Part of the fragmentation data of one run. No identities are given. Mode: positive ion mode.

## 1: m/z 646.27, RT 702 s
548.151 (9) 584.169 (11) 601.251 (10) 602.335 (23) 610.299 (14) 611.051 (17) 616.422 (12) 627.292 (28) 628.272 (100) 629.284 (16)

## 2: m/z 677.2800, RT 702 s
615.365 (18) 631.442 (18) 632.245 (22) 633.232 (27) 641.191 (23) 646.142 (17) 647.501 (26) 658.114 (22) 659.035 (100) 659.625 (30)

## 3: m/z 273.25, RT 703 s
85.995 (5) 128.107 (4) 145.095 (7) 227.066 (7) 238.185 (25) 245.110 (5) 255.200 (100) 256.206 (27) 257.133 (4) 258.153 (26)

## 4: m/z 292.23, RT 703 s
232.080 (5) 246.120 (13) 247.058 (5) 248.272 (3) 248.987 (3) 250.263 (6) 264.225 (3) 273.333 (4) 274.147 (100) 275.078 (8)

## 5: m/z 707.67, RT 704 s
661.229 (8) 663.303 (20) 671.161 (21) 675.157 (6) 677.194 (14) 678.118 (9) 682.940 (7) 688.433 (10) 689.160 (100) 690.164 (47)

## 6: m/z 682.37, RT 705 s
620.038 (9) 638.349 (19) 645.584 (7) 646.405 (12) 647.153 (9) 652.238 (18) 653.009 (6) 663.320 (18) 664.221 (100) 665.311 (38)

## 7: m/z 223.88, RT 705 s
163.017 (20) 165.013 (9) 177.111 (21) 178.137 (14) 179.043 (10) 182.953 (8) 195.029 (10) 196.064 (8) 204.984 (100) 206.034 (74)

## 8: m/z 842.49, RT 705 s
760.246 (11) 798.013 (21) 798.565 (11) 806.309 (27) 807.171 (13) 812.166 (12) 819.754 (14) 824.230 (100) 825.246 (36) 833.943 (10)

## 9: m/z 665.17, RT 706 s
585.198 (8) 602.287 (8) 605.297 (11) 620.259 (22) 621.285 (13) 629.359 (9) 635.296 (17) 646.253 (65) 647.165 (100) 648.177 (20)

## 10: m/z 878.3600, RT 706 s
742.363 (13) 795.806 (14) 814.668 (13) 833.924 (12) 842.201 (27) 846.498 (22) 847.185 (22) 848.229 (33) 859.569 (28) 860.149 (100)

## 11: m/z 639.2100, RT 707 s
559.153 (12) 576.449 (13) 595.294 (22) 602.358 (13) 603.320 (26) 608.666 (10) 620.208 (41) 621.082 (100) 622.052 (15) 630.115 (14)

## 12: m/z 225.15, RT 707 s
108.957 (23) 122.944 (16) 164.994 (26) 166.991 (67) 179.165 (34) 182.999 (11) 189.076 (15) 194.962 (15) 196.998 (10) 207.019 (100)

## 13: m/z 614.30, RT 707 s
456.367 (34) 474.305 (15) 570.258 (26) 578.268 (19) 579.118 (21) 584.299 (14) 595.392 (12) 596.145 (100) 597.126 (30) 604.870 (14)

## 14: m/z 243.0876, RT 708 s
171.987 (100) 197.096 (5) 198.008 (70) 199.981 (76) 211.048 (4) 215.174 (6) 215.994 (14) 224.243 (12) 225.078 (21) 225.951 (32)

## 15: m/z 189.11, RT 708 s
143.179 (2) 145.032 (3) 147.062 (4) 148.022 (2) 157.058 (2) 161.096 (11) 170.996 (100) 171.878 (4)

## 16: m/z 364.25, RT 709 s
140.122 (32) 179.068 (13) 207.156 (10) 300.272 (11) 318.195 (15) 320.179 (17) 328.180 (15) 345.174 (10) 346.150 (100) 347.077 (32)

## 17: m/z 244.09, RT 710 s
171.994 (30) 173.044 (100) 198.012 (29) 199.008 (97) 199.997 (18) 201.041 (92) 216.011 (21) 216.994 (17) 226.022 (58) 227.078 (58)

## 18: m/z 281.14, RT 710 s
207.006 (7) 221.040 (7) 235.026 (16) 239.117 (11) 245.039 (8) 249.028 (13) 253.146 (11) 262.271 (25) 263.075 (100) 264.170 (9)

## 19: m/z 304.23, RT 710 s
228.199 (7) 234.128 (7) 244.144 (10) 258.255 (22) 259.191 (9) 260.196 (6) 274.202 (5) 276.235 (7) 286.142 (100) 287.177 (20)

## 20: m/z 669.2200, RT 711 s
541.403 (8) 622.770 (8) 625.295 (29) 632.379 (13) 633.311 (20) 638.442 (18) 639.199 (16) 650.250 (46) 651.216 (100) 652.148 (11)

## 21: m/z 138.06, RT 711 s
68.936 (10) 82.070 (8) 95.092 (12) 95.936 (90) 108.075 (8) 110.059 (49) 111.062 (15) 119.974 (82) 121.021 (7) 138.061 (100)

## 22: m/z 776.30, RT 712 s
551.440 (6) 717.199 (6) 730.905 (6) 732.155 (12) 733.016 (6) 740.205 (22) 741.107 (13) 746.043 (7) 748.560 (8) 758.234 (100)

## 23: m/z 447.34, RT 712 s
401.159 (17) 402.294 (10) 403.204 (12) 404.161 (10) 411.192 (18) 412.178 (6) 416.939 (9) 428.455 (11) 429.126 (100) 430.153 (47)

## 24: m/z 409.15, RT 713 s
171.046 (9) 346.302 (9) 347.211 (8) 363.138 (13) 365.160 (15) 373.161 (14) 379.200 (8) 390.328 (59) 391.196 (100) 392.207 (12)

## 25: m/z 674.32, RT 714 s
629.412 (8) 630.169 (15) 638.223 (13) 639.143 (8) 643.035 (9) 644.144 (10) 655.329 (28) 656.187 (100) 657.242 (16) 664.831 (9)

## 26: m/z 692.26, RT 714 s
647.252 (9) 648.204 (21) 656.129 (7) 657.090 (6) 661.133 (8) 662.069 (12) 669.690 (11) 673.369 (60) 674.290 (100) 675.107 (10)

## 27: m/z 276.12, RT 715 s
206.026 (7) 216.163 (8) 230.096 (21) 231.086 (5) 231.999 (8) 233.166 (5) 234.218 (8) 248.006 (14) 258.043 (100) 259.123 (13)

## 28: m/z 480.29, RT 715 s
394.168 (4) 418.291 (7) 435.836 (5) 436.341 (100) 437.396 (30) 444.316 (9) 445.012 (4) 461.274 (7) 462.214 (45) 463.135 (16)

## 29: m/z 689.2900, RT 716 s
615.526 (13) 635.000 (11) 644.352 (24) 645.276 (23) 653.153 (26) 658.189 (12) 659.182 (24) 670.401 (49) 671.193 (100) 672.024 (12)

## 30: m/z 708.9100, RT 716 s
628.243 (9) 646.162 (17) 647.369 (9) 664.281 (18) 671.336 (10) 673.156 (19) 677.941 (10) 679.174 (10) 690.206 (100) 691.209 (56)

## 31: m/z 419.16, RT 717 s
356.341 (10) 373.064 (19) 375.143 (22) 376.257 (10) 383.233 (13) 387.192 (11) 389.193 (10) 400.252 (54) 401.191 (100) 402.288 (13)

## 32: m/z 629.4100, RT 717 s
373.187 (18) 502.267 (14) 549.267 (10) 583.131 (13) 585.290 (20) 593.165 (15) 594.034 (11) 597.431 (92) 611.109 (100) 612.024 (42)

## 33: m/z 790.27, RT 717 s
728.217 (10) 736.961 (9) 746.138 (21) 754.135 (14) 758.043 (12) 759.773 (8) 760.417 (8) 771.429 (17) 772.233 (100) 781.532 (11)

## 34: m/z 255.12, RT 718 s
195.097 (11) 207.055 (12) 209.155 (16) 213.015 (11) 219.008 (12) 225.004 (8) 227.005 (16) 236.113 (14) 237.028 (100) 238.057 (14)

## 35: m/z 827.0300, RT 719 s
773.141 (14) 782.381 (23) 783.076 (10) 783.613 (9) 790.348 (17) 791.099 (18) 796.203 (26) 797.006 (16) 808.224 (93) 809.252 (100)

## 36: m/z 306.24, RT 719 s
97.970 (5) 140.086 (11) 149.119 (3) 180.150 (4) 203.065 (25) 221.104 (11) 260.191 (4) 262.213 (5) 288.176 (100) 289.120 (10)

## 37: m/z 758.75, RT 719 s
439.147 (7) 694.786 (9) 696.223 (9) 714.206 (17) 715.246 (11) 721.919 (22) 722.638 (16) 728.258 (12) 740.266 (100) 741.209 (56)

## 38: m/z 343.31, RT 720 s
154.117 (31) 197.221 (30) 225.130 (20) 256.173 (27) 273.154 (15) 281.205 (87) 297.099 (15) 298.112 (15) 325.075 (100) 326.106 (34)

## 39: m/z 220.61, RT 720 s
161.063 (11) 175.013 (24) 176.083 (13) 177.026 (15) 178.107 (11) 179.012 (14) 191.947 (18) 193.058 (29) 202.029 (84) 202.987 (100)

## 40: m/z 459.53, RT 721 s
413.071 (10) 414.153 (12) 415.198 (19) 416.235 (12) 423.134 (26) 424.053 (13) 429.201 (11) 441.076 (100) 442.149 (90) 449.904 (15)

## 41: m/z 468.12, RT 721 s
280.165 (14) 322.187 (9) 340.222 (100) 424.273 (9) 432.205 (12) 433.071 (8) 449.147 (37) 450.199 (68) 451.214 (12) 458.950 (15)

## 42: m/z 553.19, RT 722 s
490.446 (9) 491.129 (10) 509.171 (15) 516.252 (10) 517.246 (16) 523.010 (14) 534.312 (63) 535.152 (100) 536.177 (22) 543.687 (12)

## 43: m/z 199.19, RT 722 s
138.938 (9) 143.021 (13) 153.157 (16) 157.200 (17) 158.014 (33) 163.145 (11) 171.057 (24) 181.009 (100) 182.003 (14) 186.123 (10)

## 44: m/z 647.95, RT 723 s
601.119 (10) 602.981 (15) 603.492 (12) 604.140 (11) 611.127 (17) 612.051 (31) 617.299 (14) 629.183 (93) 630.148 (100) 638.959 (11)

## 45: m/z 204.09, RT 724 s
125.887 (37) 138.087 (7) 144.102 (3) 158.092 (3) 161.028 (4) 162.135 (7) 167.919 (24) 176.070 (12) 185.997 (100) 187.190 (5)

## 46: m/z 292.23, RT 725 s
125.982 (8) 232.078 (13) 233.116 (6) 246.012 (10) 248.131 (16) 256.073 (9) 262.023 (10) 263.953 (7) 274.079 (100) 275.114 (20)

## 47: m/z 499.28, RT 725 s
240.235 (8) 409.323 (23) 437.192 (9) 451.137 (7) 453.218 (13) 455.265 (71) 456.200 (23) 463.140 (18) 481.128 (100) 482.169 (37)

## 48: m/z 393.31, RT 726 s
143.050 (29) 313.244 (5) 329.191 (6) 347.160 (10) 349.171 (15) 357.101 (24) 361.233 (6) 363.182 (8) 375.078 (100) 376.187 (21)

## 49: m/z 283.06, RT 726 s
221.049 (30) 223.051 (4) 237.018 (100) 238.047 (10) 239.073 (18) 247.227 (5) 255.093 (10) 264.122 (10) 265.060 (95) 266.020 (4)

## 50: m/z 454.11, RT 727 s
266.229 (14) 308.210 (19) 326.132 (100) 394.149 (3) 410.176 (3) 418.106 (4) 423.217 (3) 435.227 (16) 436.199 (33) 437.166 (4)

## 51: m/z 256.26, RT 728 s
80.962 (7) 95.036 (5) 109.048 (6) 195.091 (5) 196.116 (6) 210.061 (8) 211.106 (5) 238.268 (100) 239.143 (16) 256.257 (71)

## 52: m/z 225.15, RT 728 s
164.986 (9) 167.071 (5) 179.137 (10) 180.980 (6) 183.009 (5) 189.144 (6) 195.075 (6) 197.019 (9) 207.062 (100) 207.824 (4)

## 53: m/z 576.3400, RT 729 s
215.086 (25) 514.207 (11) 531.319 (8) 532.199 (19) 540.198 (13) 541.081 (18) 547.307 (8) 558.194 (100) 559.129 (36) 567.332 (11)

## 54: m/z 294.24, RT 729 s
106.909 (9) 118.971 (8) 147.194 (6) 161.089 (20) 189.090 (9) 207.160 (7) 231.209 (7) 248.182 (46) 276.133 (100) 276.992 (12)

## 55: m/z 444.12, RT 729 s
256.264 (10) 298.215 (24) 316.254 (27) 384.129 (8) 399.246 (10) 400.149 (29) 408.092 (25) 425.226 (40) 426.121 (100) 427.186 (14)

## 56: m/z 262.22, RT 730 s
190.078 (98) 191.026 (6) 204.168 (17) 216.158 (9) 218.160 (19) 219.073 (100) 220.132 (25) 234.056 (7) 244.076 (68) 244.946 (12)

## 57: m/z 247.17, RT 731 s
186.072 (32) 187.101 (100) 191.081 (2) 201.033 (7) 203.126 (2) 204.935 (5) 219.010 (4) 229.056 (23)

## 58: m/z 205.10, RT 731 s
121.109 (6) 145.135 (5) 146.928 (10) 159.033 (29) 161.036 (7) 163.024 (20) 177.041 (38) 187.050 (100) 188.100 (5) 190.152 (6)

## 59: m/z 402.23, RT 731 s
302.138 (4) 310.191 (4) 338.277 (16) 340.122 (5) 356.232 (20) 358.045 (7) 366.212 (10) 372.007 (5) 384.308 (100) 385.143 (9)

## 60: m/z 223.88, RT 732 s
163.018 (15) 163.984 (10) 164.997 (21) 177.075 (35) 178.014 (17) 181.032 (27) 182.888 (10) 195.021 (19) 205.076 (100) 205.990 (90)

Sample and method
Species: Ircinia campana
MS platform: 7T LTQ FT Ultra, Thermo Fisher Scientific
Run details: treatment: inhalant reef water; material: seawater dissolved organic matter extract; method: reverse phase LC, positive ESI, FT-ICR; setting: near-shore hard bottom reef
Data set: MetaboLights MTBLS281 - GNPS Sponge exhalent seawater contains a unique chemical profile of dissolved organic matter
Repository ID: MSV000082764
